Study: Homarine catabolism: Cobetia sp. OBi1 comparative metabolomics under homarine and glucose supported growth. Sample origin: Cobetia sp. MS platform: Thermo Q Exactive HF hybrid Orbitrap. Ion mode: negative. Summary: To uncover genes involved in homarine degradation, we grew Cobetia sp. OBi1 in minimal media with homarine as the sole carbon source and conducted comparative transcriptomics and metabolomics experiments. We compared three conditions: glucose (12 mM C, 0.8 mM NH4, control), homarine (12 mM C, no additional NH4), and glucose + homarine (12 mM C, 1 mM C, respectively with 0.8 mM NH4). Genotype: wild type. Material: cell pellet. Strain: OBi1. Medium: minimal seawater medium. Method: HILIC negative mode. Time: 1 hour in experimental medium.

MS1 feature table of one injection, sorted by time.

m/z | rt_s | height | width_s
93.020 | 435 | 4.6e4 | 8
211.277 | 436 | 3.7e4 | 24
160.949 | 436 | 3.5e4 | 14
92.024 | 437 | 2.3e5 | 17
145.051 | 437 | 1.9e5 | 8
76.987 | 437 | 1.0e5 | 7
150.066 | 437 | 1.0e5 | 15
65.997 | 437 | 9.9e4 | 8
66.009 | 437 | 9.7e4 | 12
107.024 | 437 | 8.4e4 | 6
108.019 | 437 | 5.6e4 | 16
69.008 | 437 | 5.0e4 | 7
94.029 | 437 | 4.2e4 | 20
108.056 | 437 | 4.2e4 | 8
135.067 | 437 | 4.1e4 | 6
136.051 | 438 | 1.2e5 | 16
134.035 | 438 | 1.0e5 | 8
163.062 | 438 | 9.4e4 | 5
144.056 | 438 | 3.7e4 | 8
61.017 | 438 | 1.1e5 | 12
290.007 | 438 | 5.1e4 | 64
178.996 | 439 | 8.1e4 | 13
338.849 | 439 | 6.6e4 | 16
134.071 | 439 | 5.6e4 | 12
227.065 | 439 | 5.2e4 | 54
240.997 | 439 | 4.9e4 | 17
117.091 | 439 | 3.9e4 | 55
61.002 | 440 | 1.7e5 | 4
110.024 | 440 | 3.4e4 | 4
179.844 | 440 | 3.1e4 | 12
180.826 | 442 | 2.2e5 | 62
340.847 | 442 | 1.5e5 | 14
146.097 | 443 | 3.1e4 | 12
342.845 | 444 | 6.5e4 | 12
303.887 | 444 | 6.3e4 | 20
80.929 | 444 | 6.0e4 | 41
78.931 | 444 | 5.8e4 | 46
94.996 | 444 | 5.0e4 | 60
227.057 | 444 | 3.3e4 | 7
120.056 | 445 | 2.5e5 | 4
145.051 | 445 | 2.4e5 | 4
105.045 | 445 | 2.0e5 | 4
133.051 | 445 | 1.9e5 | 4
130.040 | 445 | 1.8e5 | 4
171.067 | 445 | 1.6e5 | 4
118.040 | 445 | 1.5e5 | 4
131.035 | 445 | 1.5e5 | 4
148.051 | 445 | 1.3e5 | 9
121.051 | 445 | 1.2e5 | 7
147.067 | 445 | 1.2e5 | 6
157.051 | 445 | 1.2e5 | 4
159.067 | 445 | 1.1e5 | 4
122.035 | 445 | 9.1e4 | 15
186.078 | 445 | 8.8e4 | 6
175.062 | 445 | 8.5e4 | 6
162.067 | 445 | 8.2e4 | 10
301.889 | 445 | 7.3e4 | 22
93.008 | 445 | 6.7e4 | 14
177.077 | 445 | 4.9e4 | 16
121.040 | 445 | 4.2e4 | 10
102.055 | 446 | 2.0e5 | 495
224.763 | 446 | 1.5e5 | 58
125.035 | 446 | 5.6e4 | 11
181.842 | 446 | 5.0e4 | 37
172.007 | 446 | 3.1e4 | 8
230.970 | 447 | 1.7e5 | 23
122.084 | 447 | 7.1e4 | 18
80.930 | 447 | 4.5e4 | 12
212.877 | 447 | 4.2e4 | 24
319.049 | 447 | 3.9e4 | 20
235.930 | 447 | 3.2e4 | 10
185.021 | 448 | 1.6e5 | 18
61.017 | 448 | 6.4e4 | 7
206.101 | 448 | 5.3e4 | 21
372.030 | 448 | 4.2e4 | 16
95.984 | 448 | 3.4e4 | 11
309.083 | 448 | 2.9e4 | 19
356.876 | 449 | 2.7e5 | 46
203.082 | 449 | 1.3e5 | 25
394.817 | 449 | 5.4e4 | 38
103.014 | 449 | 4.2e4 | 78
160.842 | 450 | 2.1e5 | 32
162.840 | 450 | 1.1e5 | 31
354.878 | 450 | 9.9e4 | 48
141.922 | 450 | 5.8e4 | 13
374.028 | 450 | 3.9e4 | 22
317.051 | 450 | 3.4e4 | 17
222.765 | 451 | 1.8e5 | 55
228.971 | 451 | 1.5e5 | 23
184.085 | 451 | 1.4e5 | 16
144.975 | 451 | 7.7e4 | 83
358.874 | 452 | 2.7e5 | 47
218.896 | 452 | 2.4e5 | 48
238.128 | 452 | 4.0e4 | 22
96.984 | 453 | 2.2e5 | 99
158.844 | 453 | 1.3e5 | 26
203.903 | 454 | 6.6e4 | 26
220.894 | 455 | 1.3e5 | 41
392.820 | 455 | 1.3e5 | 47
233.932 | 455 | 6.9e4 | 28
376.867 | 455 | 4.6e4 | 33
436.833 | 455 | 4.5e4 | 37
299.685 | 456 | 1.9e5 | 54
205.900 | 456 | 1.0e5 | 31
138.066 | 456 | 4.8e4 | 28
65.997 | 456 | 4.7e4 | 7
162.067 | 456 | 4.0e4 | 8
345.878 | 456 | 3.6e4 | 9
117.928 | 456 | 3.5e4 | 8
256.167 | 456 | 3.2e4 | 8
220.767 | 457 | 8.1e4 | 64
266.090 | 458 | 1.9e5 | 19
207.899 | 458 | 5.3e4 | 22
231.934 | 458 | 3.7e4 | 19
267.074 | 459 | 2.6e5 | 22
216.898 | 459 | 1.3e5 | 41
80.902 | 459 | 6.6e4 | 32
94.962 | 459 | 5.9e4 | 99
78.905 | 459 | 5.7e4 | 32
227.068 | 459 | 4.2e4 | 8
179.844 | 459 | 3.9e4 | 22
144.920 | 459 | 2.9e4 | 5
61.036 | 460 | 5.6e4 | 20
227.970 | 461 | 5.4e4 | 46
99.008 | 461 | 3.9e4 | 89
107.024 | 462 | 7.2e4 | 11
171.067 | 462 | 5.5e4 | 9
157.011 | 463 | 7.0e4 | 46
135.030 | 463 | 4.0e4 | 30
268.077 | 463 | 3.6e4 | 19
61.001 | 464 | 2.5e5 | 5
360.872 | 464 | 1.1e5 | 34
390.822 | 464 | 1.1e5 | 48
100.984 | 465 | 1.8e5 | 221
171.847 | 465 | 1.3e5 | 52
374.869 | 465 | 5.5e4 | 22
235.930 | 465 | 3.3e4 | 13
225.972 | 466 | 5.3e4 | 36
258.783 | 466 | 4.4e4 | 19
94.996 | 466 | 4.3e4 | 73
343.880 | 466 | 4.2e4 | 12
298.686 | 466 | 4.0e4 | 35
61.017 | 467 | 7.0e4 | 24
88.039 | 467 | 3.5e4 | 21
261.984 | 467 | 3.3e4 | 10
91.021 | 468 | 1.3e5 | 84
167.851 | 469 | 2.4e5 | 57
92.049 | 470 | 1.7e5 | 198
67.029 | 471 | 5.5e4 | 66
210.059 | 472 | 1.9e5 | 21
214.080 | 472 | 1.9e5 | 101
61.115 | 472 | 1.3e5 | 16
333.859 | 472 | 6.9e4 | 34
93.019 | 472 | 6.5e4 | 10
212.878 | 472 | 4.4e4 | 28
143.034 | 472 | 4.4e4 | 63
211.277 | 472 | 4.3e4 | 29
189.077 | 472 | 3.9e4 | 9
121.040 | 472 | 3.5e4 | 40
184.822 | 473 | 2.1e5 | 54
292.005 | 473 | 6.2e4 | 31
226.761 | 473 | 4.9e4 | 8
96.056 | 474 | 4.4e4 | 42
96.911 | 474 | 4.1e4 | 33
436.833 | 474 | 3.9e4 | 30
255.882 | 475 | 2.2e5 | 72
120.056 | 475 | 1.4e5 | 39
105.045 | 475 | 1.1e5 | 25
121.051 | 475 | 9.7e4 | 7
130.040 | 475 | 9.7e4 | 12
118.040 | 475 | 9.1e4 | 10
143.920 | 475 | 3.3e4 | 16
116.034 | 475 | 3.1e4 | 30
253.884 | 476 | 2.2e5 | 78
256.879 | 476 | 1.6e5 | 80
134.035 | 476 | 1.1e5 | 31
162.067 | 476 | 5.7e4 | 38
227.057 | 476 | 4.1e4 | 19
152.035 | 476 | 3.9e4 | 35
198.078 | 476 | 3.2e4 | 7
146.097 | 476 | 3.2e4 | 9
80.930 | 477 | 3.2e4 | 17
158.016 | 478 | 5.9e4 | 24
61.027 | 478 | 5.9e4 | 32
94.913 | 478 | 4.2e4 | 23
198.799 | 478 | 4.0e4 | 32
141.000 | 479 | 1.6e5 | 56
157.050 | 479 | 8.8e4 | 22
307.677 | 479 | 7.7e4 | 55
194.939 | 479 | 5.5e4 | 17
134.071 | 479 | 3.3e4 | 20
107.037 | 479 | 3.3e4 | 36
61.036 | 480 | 5.4e4 | 66
212.132 | 480 | 5.3e4 | 77
93.019 | 480 | 5.0e4 | 9
334.856 | 480 | 4.5e4 | 48
235.953 | 480 | 3.7e4 | 13
174.954 | 480 | 3.7e4 | 22
276.864 | 480 | 3.2e4 | 12
274.866 | 480 | 3.2e4 | 7
238.128 | 480 | 3.0e4 | 10
113.060 | 481 | 4.2e4 | 18
258.081 | 481 | 4.1e4 | 21
410.837 | 483 | 5.2e4 | 32
408.839 | 483 | 4.8e4 | 22
129.055 | 483 | 4.4e4 | 53
121.051 | 483 | 4.3e4 | 7
157.061 | 484 | 3.7e4 | 13
346.872 | 485 | 9.8e4 | 22
348.870 | 485 | 6.7e4 | 19
123.901 | 486 | 2.6e5 | 13
92.024 | 486 | 2.4e5 | 16
122.035 | 486 | 7.9e4 | 12
108.056 | 486 | 4.1e4 | 9
172.062 | 486 | 3.9e4 | 29
184.062 | 486 | 3.6e4 | 22
123.019 | 486 | 3.0e4 | 16
259.732 | 487 | 1.9e5 | 12
261.729 | 487 | 7.4e4 | 13
94.029 | 487 | 4.2e4 | 64
140.985 | 488 | 1.4e5 | 93
125.899 | 488 | 9.4e4 | 14
76.987 | 488 | 8.1e4 | 16
255.736 | 488 | 7.7e4 | 13
127.896 | 488 | 4.6e4 | 32
173.083 | 488 | 3.4e4 | 19
88.039 | 488 | 3.1e4 | 6
138.066 | 489 | 5.7e4 | 15
177.078 | 489 | 4.7e4 | 30
110.035 | 490 | 2.5e5 | 21
65.013 | 490 | 2.3e5 | 13
257.734 | 490 | 1.9e5 | 14
214.081 | 490 | 1.3e5 | 6
159.066 | 490 | 7.7e4 | 21
66.009 | 490 | 6.8e4 | 28
65.997 | 490 | 6.6e4 | 32
69.008 | 490 | 5.2e4 | 16
175.062 | 490 | 4.9e4 | 40
84.027 | 490 | 4.5e4 | 18
115.014 | 490 | 3.7e4 | 7
61.002 | 491 | 8.4e4 | 14
156.996 | 491 | 3.8e4 | 18
159.011 | 491 | 3.5e4 | 27
117.928 | 491 | 3.3e4 | 38
180.812 | 492 | 8.6e4 | 23
288.084 | 492 | 5.1e4 | 11
84.019 | 492 | 4.4e4 | 27
217.779 | 492 | 4.4e4 | 17
259.986 | 492 | 4.0e4 | 20
76.958 | 492 | 3.4e4 | 70
114.935 | 493 | 2.3e5 | 10
300.009 | 493 | 2.0e5 | 22
178.815 | 493 | 1.9e5 | 25
213.784 | 493 | 1.8e5 | 19
215.781 | 493 | 1.2e5 | 16
211.786 | 493 | 9.9e4 | 16
130.956 | 494 | 1.9e5 | 7
176.817 | 494 | 1.3e5 | 24
324.003 | 494 | 9.9e4 | 13
92.927 | 495 | 2.7e5 | 8
74.961 | 495 | 6.9e4 | 13
155.082 | 495 | 4.5e4 | 20
322.005 | 496 | 1.1e5 | 14
314.924 | 496 | 4.9e4 | 7
125.899 | 497 | 6.9e4 | 10
136.877 | 498 | 1.7e5 | 36
251.077 | 499 | 4.5e4 | 28
174.906 | 500 | 2.8e5 | 27
138.874 | 500 | 1.8e5 | 36
122.035 | 501 | 7.2e4 | 7
108.019 | 501 | 5.6e4 | 58
132.056 | 502 | 2.8e5 | 25
145.051 | 502 | 2.2e5 | 7
133.051 | 502 | 1.2e5 | 11
136.051 | 502 | 1.2e5 | 23
131.035 | 502 | 1.1e5 | 8
163.062 | 502 | 1.1e5 | 6
171.067 | 502 | 1.1e5 | 9
121.051 | 502 | 8.9e4 | 10
93.008 | 502 | 7.6e4 | 12
107.024 | 502 | 7.5e4 | 20
186.078 | 502 | 6.7e4 | 13
147.067 | 502 | 6.0e4 | 8
146.071 | 502 | 4.6e4 | 13
189.077 | 502 | 4.5e4 | 36
173.082 | 502 | 4.1e4 | 16
198.078 | 502 | 4.1e4 | 23
310.928 | 502 | 4.1e4 | 29
147.029 | 503 | 4.2e4 | 38
94.962 | 503 | 3.5e4 | 40
114.935 | 504 | 2.1e5 | 6
124.121 | 504 | 1.6e5 | 29
136.012 | 504 | 8.0e4 | 19
221.154 | 504 | 3.2e4 | 13
185.021 | 505 | 1.0e5 | 30
76.987 | 505 | 6.1e4 | 7
312.926 | 505 | 5.2e4 | 30
238.128 | 506 | 3.4e4 | 31
232.950 | 507 | 1.2e5 | 25
132.899 | 507 | 6.6e4 | 35
201.113 | 507 | 3.9e4 | 18
358.856 | 507 | 3.1e4 | 10
114.935 | 508 | 2.3e5 | 18
266.979 | 508 | 4.8e4 | 23
137.891 | 508 | 4.5e4 | 34
189.016 | 509 | 1.5e5 | 15
230.952 | 509 | 1.2e5 | 23
114.894 | 509 | 6.8e4 | 22
243.062 | 509 | 6.7e4 | 17
140.872 | 509 | 6.4e4 | 35
186.018 | 509 | 5.4e4 | 6
133.015 | 509 | 3.4e4 | 14
177.040 | 509 | 3.2e4 | 41
116.892 | 510 | 7.1e4 | 25
172.948 | 510 | 6.2e4 | 12
270.974 | 510 | 4.5e4 | 15
329.153 | 510 | 3.9e4 | 18
61.001 | 511 | 1.4e5 | 7
152.022 | 511 | 4.8e4 | 19
61.027 | 511 | 4.5e4 | 25
227.068 | 511 | 4.4e4 | 34
330.166 | 511 | 3.5e4 | 11
297.153 | 511 | 3.5e4 | 26
210.059 | 512 | 1.8e5 | 16
93.019 | 512 | 1.2e5 | 7
268.976 | 512 | 7.5e4 | 21
191.013 | 512 | 6.7e4 | 12
187.002 | 512 | 6.3e4 | 14
218.033 | 512 | 5.3e4 | 25
84.019 | 512 | 5.1e4 | 16
170.996 | 512 | 4.7e4 | 46
374.869 | 512 | 4.5e4 | 31
212.017 | 512 | 3.9e4 | 29
125.899 | 513 | 7.3e4 | 22
96.019 | 513 | 3.7e4 | 11
88.987 | 513 | 3.0e4 | 25
68.024 | 514 | 4.7e4 | 13
212.928 | 515 | 9.0e4 | 29
100.970 | 515 | 7.2e4 | 18
174.946 | 515 | 6.8e4 | 25
156.043 | 515 | 6.2e4 | 18
328.169 | 515 | 5.7e4 | 38
273.101 | 515 | 4.8e4 | 14
376.867 | 515 | 4.6e4 | 23
218.103 | 515 | 4.2e4 | 13
173.957 | 515 | 3.5e4 | 34
122.024 | 515 | 2.9e4 | 55
216.036 | 516 | 1.5e5 | 40
211.931 | 516 | 1.3e5 | 36
74.961 | 516 | 7.5e4 | 43
242.104 | 516 | 5.7e4 | 25
249.098 | 516 | 5.6e4 | 33
390.886 | 516 | 5.1e4 | 35
61.027 | 516 | 4.8e4 | 23
61.017 | 516 | 4.4e4 | 14
235.953 | 516 | 3.4e4 | 32
162.041 | 517 | 5.0e4 | 14
232.925 | 518 | 2.8e5 | 47
314.906 | 518 | 1.5e5 | 33
271.052 | 518 | 6.2e4 | 12
269.055 | 519 | 1.5e5 | 15
336.899 | 519 | 1.1e5 | 22
128.071 | 519 | 9.6e4 | 17
287.912 | 519 | 8.0e4 | 46
289.909 | 519 | 3.6e4 | 28
152.883 | 519 | 3.2e4 | 24
173.828 | 521 | 5.1e4 | 42
61.004 | 521 | 5.0e4 | 11
288.909 | 522 | 2.2e5 | 47
223.029 | 522 | 1.1e5 | 29
290.906 | 522 | 3.3e4 | 12
315.905 | 522 | 3.2e4 | 22
143.045 | 522 | 3.1e4 | 12
206.163 | 522 | 3.0e4 | 19
332.916 | 523 | 2.8e5 | 34
276.932 | 523 | 1.2e5 | 44
225.026 | 523 | 1.2e5 | 24
227.023 | 523 | 4.3e4 | 32
311.912 | 524 | 8.3e4 | 37
212.935 | 524 | 3.6e4 | 17
297.153 | 524 | 2.9e4 | 14
61.001 | 525 | 2.2e5 | 9
130.995 | 525 | 1.1e5 | 39
118.040 | 525 | 8.6e4 | 13
121.040 | 525 | 3.9e4 | 30
89.013 | 525 | 3.4e4 | 10
164.839 | 525 | 3.4e4 | 26
119.024 | 525 | 2.9e4 | 27
257.925 | 526 | 7.9e4 | 30
227.067 | 526 | 3.5e4 | 29
258.921 | 527 | 2.3e5 | 42
333.916 | 527 | 4.9e4 | 15
115.014 | 527 | 3.3e4 | 63
81.045 | 528 | 1.9e5 | 31
135.894 | 528 | 1.2e5 | 105
128.891 | 528 | 6.5e4 | 46
406.903 | 528 | 4.7e4 | 14
260.918 | 528 | 3.6e4 | 19
132.885 | 528 | 3.4e4 | 46
329.923 | 529 | 1.5e5 | 30
